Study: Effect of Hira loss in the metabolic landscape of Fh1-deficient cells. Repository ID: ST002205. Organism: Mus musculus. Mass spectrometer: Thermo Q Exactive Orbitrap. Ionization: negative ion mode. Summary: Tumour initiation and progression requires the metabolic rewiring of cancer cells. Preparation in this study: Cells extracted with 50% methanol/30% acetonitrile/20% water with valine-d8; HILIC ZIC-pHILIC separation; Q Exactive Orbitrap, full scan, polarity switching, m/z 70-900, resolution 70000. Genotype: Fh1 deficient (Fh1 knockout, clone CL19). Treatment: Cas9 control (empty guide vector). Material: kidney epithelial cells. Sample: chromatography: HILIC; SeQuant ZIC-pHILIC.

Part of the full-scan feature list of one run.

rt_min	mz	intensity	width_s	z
0.25	93.035	1.1e6	6	-
0.33	93.035	1.1e6	5	-
0.41	101.061	2.1e6	8	-
0.41	93.035	1.1e6	6	-
0.68	93.035	1.0e6	8	-
0.78	101.061	2.1e6	21	-
0.78	139.007	1.0e6	18	-
0.82	93.035	1.1e6	7	-
0.90	101.061	2.0e6	7	-
1.12	172.958	1.7e6	60	-
1.17	170.997	1.7e6	60	-
1.19	139.007	1.4e6	24	-
1.19	93.035	1.1e6	35	-
1.23	101.061	2.0e6	29	-
1.23	819.520	1.4e6	9	1
1.25	885.552	4.7e6	8	1
1.25	760.516	1.9e6	8	1
1.25	883.536	1.7e6	9	1
1.25	788.548	1.3e6	9	1
1.25	810.531	1.2e6	8	1
1.25	857.520	1.2e6	9	1
1.25	865.505	1.1e6	8	1
1.25	859.535	1.0e6	9	1
1.27	473.284	3.7e7	8	1
1.27	535.285	2.8e6	8	1
1.27	747.520	2.4e6	10	-
1.27	786.531	1.1e6	8	1
1.29	421.228	3.9e6	8	1
1.29	748.529	1.9e6	14	1
1.29	655.424	1.6e6	9	1
1.29	764.525	1.4e6	12	1
1.31	293.179	5.5e6	12	1
1.31	309.175	4.3e6	8	1
1.31	325.185	3.2e6	8	1
1.31	353.201	2.1e6	8	1
1.31	339.201	1.8e6	9	1
1.31	746.515	1.8e6	13	-
1.31	337.206	1.1e6	9	1
1.31	397.227	1.0e6	9	1
1.33	265.149	2.3e7	7	1
1.33	283.265	1.4e7	9	1
1.33	722.515	2.2e6	15	1
1.33	766.541	1.7e6	15	1
1.33	297.154	1.3e6	8	1
1.33	307.159	1.1e6	8	1
1.35	255.234	1.7e7	9	1
1.35	298.944	1.3e7	7	1
1.35	281.249	5.9e6	10	1
1.35	253.218	3.7e6	9	1
1.35	275.170	1.3e6	8	1
1.35	279.234	1.1e6	9	1
1.37	269.132	2.2e6	7	1
1.37	227.202	1.8e6	8	1
1.37	251.097	1.2e6	6	-
1.39	792.542	4.1e6	16	1
1.39	820.573	3.8e6	17	1
1.39	818.558	3.4e6	17	1
1.39	277.181	2.6e6	7	1
1.39	846.588	1.9e6	18	1
1.39	256.192	1.6e6	7	1
1.39	790.525	1.5e6	16	1
1.41	388.157	6.6e6	14	1
1.41	199.171	1.5e6	7	1
1.43	395.245	1.8e7	10	1
1.44	353.050	1.2e6	8	1
1.46	157.124	2.8e6	27	-
1.46	209.095	2.6e6	6	1
1.46	763.563	1.2e6	15	1
1.52	339.182	1.9e6	8	1
1.52	381.204	1.0e6	23	1
1.54	238.109	2.5e6	8	1
1.54	143.108	2.4e6	55	-
1.56	237.125	4.2e6	10	1
1.56	171.103	1.2e6	5	-
1.58	202.109	1.0e7	3	-
1.58	129.056	7.1e6	5	1
1.58	190.055	4.7e6	5	-
1.58	220.065	4.1e6	3	-
1.58	236.093	3.0e6	5	-
1.58	188.093	2.3e6	3	-
1.58	199.061	1.5e6	6	-
1.58	174.060	1.3e6	3	-
1.58	241.072	1.1e6	5	-
1.58	160.044	1.0e6	3	-
1.60	173.046	1.5e6	20	1
1.60	147.030	1.2e6	5	-
1.60	296.115	1.1e6	5	-
1.62	183.083	3.5e8	8	1
1.62	182.076	1.4e7	8	-
1.62	140.072	4.4e6	18	-
1.62	367.173	3.4e6	5	1
1.62	178.051	2.4e6	8	-
1.62	94.981	2.2e6	23	-
1.62	184.062	1.8e6	23	1
1.62	157.051	1.4e6	23	-
1.62	310.130	1.3e6	9	1
1.62	215.057	1.3e6	22	-
1.62	184.080	1.2e6	7	-
1.66	402.194	1.9e6	7	1
1.68	218.104	3.2e7	9	1
1.69	437.215	1.4e6	7	1
1.73	166.055	1.4e7	36	-
1.73	101.061	2.0e6	12	-
1.73	157.124	2.0e6	10	-
1.75	169.099	2.9e6	13	-
1.77	139.007	1.7e6	15	-
1.81	94.981	3.0e6	57	-
1.85	190.072	2.9e6	9	1
1.85	75.008	1.5e6	5	-
1.91	157.124	2.0e6	12	-
1.93	170.997	1.7e6	31	-
1.95	161.046	1.9e6	23	-
1.95	91.022	1.8e6	21	-
1.98	75.009	5.1e7	8	-
1.98	93.035	1.1e6	19	-
2.00	172.958	1.2e6	23	-
2.06	157.124	2.0e6	5	-
2.06	143.108	1.9e6	17	-
2.08	75.008	6.1e7	9	1
2.10	166.055	7.7e6	7	-
2.12	75.009	6.3e7	5	1
2.18	248.974	1.4e6	102	-
2.20	75.009	6.9e7	9	1
2.20	101.061	2.2e6	24	-
2.22	157.124	2.1e6	9	-
2.24	166.055	7.4e6	12	-
2.31	157.124	2.2e6	6	-
2.33	143.108	1.9e6	16	-
2.33	161.046	1.7e6	8	-
2.35	75.009	5.8e7	11	-
2.39	129.092	1.1e6	7	-
2.43	166.055	7.9e6	5	-
2.43	255.234	1.4e6	42	-
2.45	75.009	1.8e7	5	-
2.45	143.108	2.0e6	7	-
2.49	101.061	2.4e6	20	-
2.49	129.056	2.2e6	7	1
2.49	157.124	2.2e6	24	-
2.49	129.092	1.2e6	44	-
2.51	91.022	2.1e6	107	-
2.51	93.035	1.3e6	27	1
2.53	213.056	3.0e6	8	1
2.53	239.141	1.6e6	42	1
2.53	293.177	1.1e6	44	-
2.55	166.055	1.1e7	8	-
2.55	238.109	2.8e6	25	1
2.55	763.563	1.4e6	9	1
2.55	848.604	1.2e6	12	1
2.55	381.204	1.1e6	18	1
2.57	237.125	1.0e7	6	1
2.57	241.072	2.3e6	6	1
2.57	154.088	1.3e6	6	1
2.57	248.081	1.1e6	5	-
2.59	171.067	4.2e6	5	-
2.59	333.078	3.3e6	5	-
2.59	115.040	1.6e6	5	-
2.59	213.077	1.3e6	6	-
2.59	110.025	1.2e6	5	-
2.59	556.327	1.2e6	5	-
2.61	183.083	7.7e8	5	1
2.61	353.050	4.6e7	5	-
2.61	182.076	2.8e7	5	-
2.61	139.093	1.9e7	5	-
2.61	178.051	5.3e6	5	1
2.61	143.035	2.7e6	6	-
2.61	157.051	2.4e6	5	1
2.61	199.061	2.4e6	5	1
2.61	121.030	2.1e6	43	1
2.61	87.045	1.5e6	102	-
2.61	121.041	1.2e6	5	-
2.61	176.039	1.2e6	3	-
2.61	226.109	1.2e6	5	-
2.61	87.009	1.1e6	9	-
2.61	106.041	1.1e6	5	-
2.61	155.035	1.1e6	5	-
2.61	134.047	1.1e6	5	-
2.64	101.061	2.2e6	7	-
2.66	133.992	1.7e6	6	-
2.68	168.067	6.0e6	6	1
2.86	87.009	6.6e6	9	1
2.88	281.100	2.5e6	10	1
2.90	218.104	2.7e7	9	1
2.90	89.024	5.9e6	8	-
2.90	437.215	3.2e6	7	1
2.92	101.061	2.3e6	8	-
3.03	110.976	1.4e6	7	-
3.05	89.024	1.0e7	6	-
3.07	129.039	1.3e6	13	-
3.09	101.061	2.1e6	10	-
3.11	190.072	4.8e6	9	1
3.13	166.018	4.9e6	8	1
3.17	170.997	1.9e6	40	-
3.19	89.024	2.2e7	13	-
3.21	101.061	2.2e6	5	-
3.23	129.039	1.8e6	12	-
3.25	160.062	1.0e6	10	1
3.27	93.035	1.0e6	9	-
3.29	101.061	2.2e6	6	-
3.29	112.052	1.0e6	7	-
3.36	101.061	2.0e6	3	-
3.40	89.025	1.4e8	12	1
3.40	187.042	7.1e7	8	1
3.40	186.046	1.7e7	8	1
3.40	90.028	4.7e6	9	-
3.40	221.013	4.3e6	5	1
3.42	270.976	1.8e6	9	-
3.44	288.987	1.6e6	9	-
3.46	170.997	2.7e6	25	-
3.46	139.007	2.1e6	62	-
3.46	338.038	1.6e6	9	1
3.46	130.088	1.4e6	12	-
3.48	164.072	4.8e7	9	1
3.48	101.061	2.2e6	20	-
3.48	157.124	2.1e6	108	-
3.52	140.072	1.3e6	66	1
3.57	135.067	1.8e6	9	1
3.57	93.035	1.1e6	24	-
3.59	166.055	1.2e7	83	-
3.59	146.046	2.2e6	16	1
3.65	302.001	2.4e6	45	-
3.67	94.981	3.0e6	20	-
3.75	101.061	2.2e6	10	-
3.81	146.966	1.3e6	9	-
3.85	131.091	1.3e6	7	-
3.94	128.030	1.0e6	15	-
3.96	130.087	5.5e7	13	1
3.96	339.124	1.6e6	16	-
4.00	128.036	2.5e8	15	1
4.00	217.083	1.1e7	14	1
4.00	257.079	3.5e6	12	1
4.00	279.060	1.1e6	15	1
4.02	302.001	3.3e6	20	-
4.02	176.057	2.1e6	13	1
4.10	101.061	2.3e6	23	-
4.10	155.010	1.2e6	12	1
4.10	93.035	1.2e6	27	-
4.12	115.077	2.6e6	241	-
4.15	93.035	1.2e6	19	-
4.21	129.039	1.8e6	7	-
4.23	115.004	1.2e6	8	-
4.23	208.029	1.0e6	16	1
4.25	91.022	1.9e6	202	-
4.29	131.091	3.1e6	9	-
4.29	139.007	1.9e6	25	-
4.33	187.073	2.1e6	14	1
4.35	237.125	2.0e6	65	1
4.37	146.046	1.7e7	17	1
4.37	115.004	3.4e6	12	1
4.43	131.091	3.0e6	10	-
4.50	101.061	2.2e6	19	-
4.52	124.992	1.8e6	14	1
4.52	189.041	1.8e6	16	1
4.54	322.010	3.5e6	15	-
4.56	192.034	1.1e6	17	1
4.58	148.044	1.9e7	12	1
4.60	170.997	3.1e6	55	1
4.60	139.007	2.9e6	103	1
4.62	93.035	1.1e6	16	-
4.74	93.035	1.1e6	9	-
4.83	157.124	2.0e6	59	-
4.87	170.997	2.6e6	140	-
4.87	101.061	2.2e6	11	-
4.89	203.083	9.2e6	14	1
5.09	94.981	3.0e6	90	-
5.09	157.026	1.6e6	19	1
5.11	101.061	2.2e6	14	-
5.19	151.026	3.3e6	15	1
5.38	101.061	2.2e6	8	-
5.42	93.035	1.2e6	27	-
5.54	101.061	2.1e6	7	-
5.58	116.072	2.5e7	19	1
5.67	124.122	1.2e7	19	1
5.67	172.958	2.3e6	63	-
5.67	130.087	1.2e6	7	-
5.71	101.061	2.2e6	13	-
5.79	166.055	1.2e7	170	-
5.81	151.061	1.5e6	6	-
5.83	130.088	1.0e6	20	-
5.93	94.981	3.1e6	50	-
5.93	101.061	2.2e6	11	-
5.96	151.061	3.1e6	14	1
6.08	157.124	2.0e6	46	-
6.10	114.056	2.6e6	18	1
6.12	101.061	2.3e6	13	-
6.14	80.917	2.3e6	11	-
6.22	252.885	2.3e6	25	-
6.24	254.883	2.4e6	23	-
6.24	101.061	2.2e6	6	-
6.26	80.917	2.5e6	14	-
6.26	78.919	2.5e6	20	-
6.26	93.035	1.2e6	19	-
6.37	101.061	2.1e6	20	-
6.37	157.124	1.9e6	49	-
6.39	94.981	2.9e6	43	-
6.63	101.061	2.1e6	13	-
6.63	169.834	1.1e6	20	-
6.65	98.967	2.4e6	7	-
6.70	96.970	7.7e6	9	-
6.70	132.868	1.4e6	57	-
6.76	98.967	3.9e6	7	-
6.84	179.056	3.9e6	22	1
6.86	367.106	1.1e7	15	1
6.86	98.967	4.9e6	6	-
6.86	366.110	2.6e6	15	-
6.92	215.033	9.1e7	23	1
6.94	96.970	1.5e7	9	-
6.94	361.008	3.0e6	23	-
6.97	98.967	5.6e6	12	-
7.01	319.007	2.9e6	21	1
7.03	96.970	1.5e7	7	-
7.03	180.067	1.2e7	24	1
7.03	283.030	4.7e6	23	1
7.03	282.034	1.3e6	22	-
7.05	139.007	2.5e6	28	1
7.05	134.895	1.1e6	36	-
7.07	208.935	1.5e7	20	1
7.07	135.030	4.2e6	27	-
7.07	417.181	1.4e6	36	1
7.07	209.935	1.3e6	19	1
7.07	288.910	1.2e6	22	-
7.09	286.913	2.9e6	21	-
7.09	216.044	1.1e6	14	-
7.09	172.958	1.1e6	26	-
7.13	96.970	1.9e7	8	-
7.13	129.033	1.1e6	7	-
7.15	246.058	1.2e7	49	-
7.15	248.055	4.7e6	46	-
7.15	232.925	1.1e6	27	-
7.17	135.030	4.0e6	14	1
7.17	169.099	3.5e6	22	1
7.17	92.928	1.3e6	13	-
7.19	312.909	1.8e6	24	1
7.19	196.065	1.7e6	45	1
7.21	98.967	6.9e6	9	-
7.21	330.920	1.5e6	26	1
7.23	92.928	1.3e6	13	-
7.26	98.967	6.6e6	6	-
7.28	157.037	3.8e6	14	-
7.28	128.036	2.9e6	6	-
7.30	96.970	2.2e7	12	-
7.32	105.019	1.1e6	8	-
7.44	94.981	1.2e6	5	-
7.46	119.035	4.7e6	12	-
7.46	158.082	1.4e6	14	-
7.48	117.019	1.8e6	12	1
7.50	96.970	2.4e7	9	1
7.52	129.033	1.7e7	15	1
7.52	133.052	1.3e7	14	-
7.52	128.036	8.6e6	13	1
7.52	183.083	1.4e6	16	1
7.54	105.019	2.7e6	15	1
7.54	117.020	1.9e6	6	1
7.54	158.082	1.4e6	8	1
7.54	192.067	1.4e6	14	1
7.54	116.035	1.1e6	17	-
7.57	285.046	9.7e6	5	1
7.57	89.024	2.8e6	54	-
7.57	284.050	2.3e6	6	-
7.57	207.069	1.4e6	8	-
7.59	217.049	1.1e8	8	1
7.59	162.041	2.1e6	5	-
7.61	132.868	1.5e6	15	-
7.63	134.895	2.1e6	8	-
7.65	101.061	2.1e6	5	-
7.65	169.834	1.1e6	10	-
7.69	181.072	3.2e7	17	1
7.69	371.137	2.4e7	15	1
7.69	370.141	6.2e6	15	-
7.73	87.045	1.1e6	185	1
7.75	101.061	2.2e6	6	-
7.77	170.997	1.5e6	15	-
7.77	93.035	1.1e6	41	-
7.79	157.124	2.1e6	20	-
7.81	101.061	2.1e6	7	-
7.81	143.108	1.9e6	64	-
7.90	167.021	3.3e6	10	1
7.92	101.061	2.0e6	8	-
8.04	94.981	3.2e6	83	-
8.04	172.958	1.3e6	20	-
8.21	140.072	2.0e6	36	-
8.27	245.044	1.7e7	12	1
8.29	101.061	2.1e6	19	-
8.31	170.997	3.1e6	36	-
8.31	369.122	3.0e6	40	-
8.33	157.124	1.9e6	34	-
8.41	89.024	4.2e6	16	-
8.43	179.056	4.6e6	40	-
8.43	359.121	1.8e6	19	1
8.43	119.035	1.3e6	17	1
8.45	349.162	2.1e6	35	1
8.45	101.061	2.1e6	14	-
8.45	113.025	1.9e6	21	-
8.45	169.099	1.8e6	72	1
8.45	361.008	1.7e6	31	-
8.47	143.035	1.1e6	60	1
8.47	71.014	1.0e6	12	-
8.48	93.035	1.1e6	37	-
8.50	170.997	3.7e6	33	1
8.50	258.983	1.2e6	44	1
8.50	191.068	1.0e6	16	1
